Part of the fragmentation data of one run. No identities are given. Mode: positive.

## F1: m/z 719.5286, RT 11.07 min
719.5245, 999; 719.6819, 32; 719.6366, 30

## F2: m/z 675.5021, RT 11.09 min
675.4996, 999

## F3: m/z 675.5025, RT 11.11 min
675.4994, 999

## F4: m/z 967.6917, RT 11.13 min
967.6867, 999; 967.9325, 28

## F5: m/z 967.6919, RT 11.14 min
967.6872, 999; 967.9332, 32; 967.8625, 31

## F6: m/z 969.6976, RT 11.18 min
969.6920, 999; 967.6868, 765

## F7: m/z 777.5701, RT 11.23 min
777.5665, 999; 777.6899, 32; 777.7428, 29

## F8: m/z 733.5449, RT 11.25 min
733.5414, 999; 733.7034, 28

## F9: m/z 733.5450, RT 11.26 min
733.5414, 999

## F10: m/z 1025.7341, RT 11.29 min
1025.7292, 999; 1025.9092, 52; 1025.9972, 43

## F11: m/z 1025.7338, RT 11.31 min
1025.7285, 999; 1025.9966, 32; 1025.9211, 28

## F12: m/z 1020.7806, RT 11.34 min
1020.7750, 999; 706.9833, 62; 762.8589, 43; 509.3453, 42; 197.1050, 42; 309.8030, 41; 61.8923, 39; 257.1918, 38; 97.9646, 37; 429.8542, 36; 259.7147, 35; 92.9105, 35; 68.9426, 35; 798.1796, 35

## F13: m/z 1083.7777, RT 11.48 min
1083.7699, 999; 434.4864, 6; 1055.5906, 6; 642.6931, 6; 785.2368, 5

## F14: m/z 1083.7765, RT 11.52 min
1083.7695, 999; 575.3815, 7; 702.5222, 6

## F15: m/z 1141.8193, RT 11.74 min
1141.8104, 999; 383.8306, 7; 400.7803, 7; 258.8647, 7; 157.9739, 7; 927.5639, 7; 206.2043, 7; 575.3615, 7; 760.4602, 6; 61.0897, 6

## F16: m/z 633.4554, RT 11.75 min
633.4469, 999; 512.7720, 840; 161.9617, 663; 386.3920, 651; 477.2565, 644; 524.3054, 637; 518.7421, 620; 389.1935, 605; 447.3461, 601; 413.3065, 587; 80.9331, 582; 128.0689, 573; 218.7972, 563; 485.8394, 561

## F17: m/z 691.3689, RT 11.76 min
691.3655, 999; 571.4150, 39; 309.2780, 37; 572.4188, 34; 310.2811, 32; 319.2222, 10; 573.4171, 8

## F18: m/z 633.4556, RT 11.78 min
633.4525, 999; 633.5403, 29; 633.5829, 26

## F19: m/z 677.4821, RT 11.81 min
677.4778, 999; 677.5762, 29

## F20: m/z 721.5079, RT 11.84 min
721.5038, 999

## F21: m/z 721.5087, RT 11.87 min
721.5037, 999; 721.6628, 27

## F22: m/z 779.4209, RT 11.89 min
779.4182, 999; 659.4710, 18; 660.4691, 10; 604.5248, 7

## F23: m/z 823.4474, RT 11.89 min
823.4422, 999; 704.4956, 20; 703.4955, 19; 813.0515, 5

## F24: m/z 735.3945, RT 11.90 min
615.4362, 999; 152.0208, 835; 634.4170, 720; 616.4404, 635; 272.8552, 618; 486.1883, 573; 229.9747, 558; 130.9429, 529; 235.8780, 515; 122.9550, 493; 58.9429, 489; 93.9516, 481; 76.0583, 478

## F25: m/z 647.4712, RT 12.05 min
647.4678, 999; 309.2763, 8; 297.2770, 7; 562.4406, 7; 407.2497, 7

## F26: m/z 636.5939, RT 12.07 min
283.2619, 999; 309.2778, 871; 284.2661, 367; 310.2815, 273; 378.2584, 224; 364.2426, 117; 526.8896, 68; 496.9712, 65; 597.5331, 57; 360.7549, 57; 99.0074, 56; 96.0282, 54; 292.7886, 54; 58.0483, 51

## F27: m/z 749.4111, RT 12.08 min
749.4070, 999; 283.2624, 26; 386.1799, 25; 629.4589, 22; 385.1769, 22; 387.1763, 16; 388.1787, 11; 630.4609, 10; 311.2952, 8; 516.4464, 7; 151.0537, 7

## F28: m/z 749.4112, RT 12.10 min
749.4066, 999; 283.2620, 90; 386.1803, 37; 385.1765, 32; 629.4579, 22; 387.1748, 16; 311.2914, 15; 388.1774, 10; 318.0841, 5; 367.1098, 5; 119.8824, 5; 189.1236, 5; 432.7359, 5

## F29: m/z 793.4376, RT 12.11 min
793.4326, 999; 673.4866, 27; 283.2615, 15; 674.4750, 13; 169.9557, 8; 149.8820, 6; 151.1982, 6; 322.7730, 5; 363.3600, 5

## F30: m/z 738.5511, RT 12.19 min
738.5469, 999; 484.3246, 34; 576.4908, 20; 558.4773, 16; 485.3249, 14; 605.8851, 9; 599.1467, 9; 337.6863, 9; 375.9776, 9; 390.0375, 8; 110.9637, 8; 720.5421, 8; 136.9519, 8; 481.9051, 8

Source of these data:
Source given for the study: environmental samples
Acquired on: LTQ Orbitrap Elite
Material: seawater or river water
Site: Tijuana River
Extract: PPL solid-phase extraction
Method: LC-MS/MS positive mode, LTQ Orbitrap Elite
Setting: river water (Tijuana River)
Latitude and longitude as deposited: 32.55 N, 117.08 W
Study: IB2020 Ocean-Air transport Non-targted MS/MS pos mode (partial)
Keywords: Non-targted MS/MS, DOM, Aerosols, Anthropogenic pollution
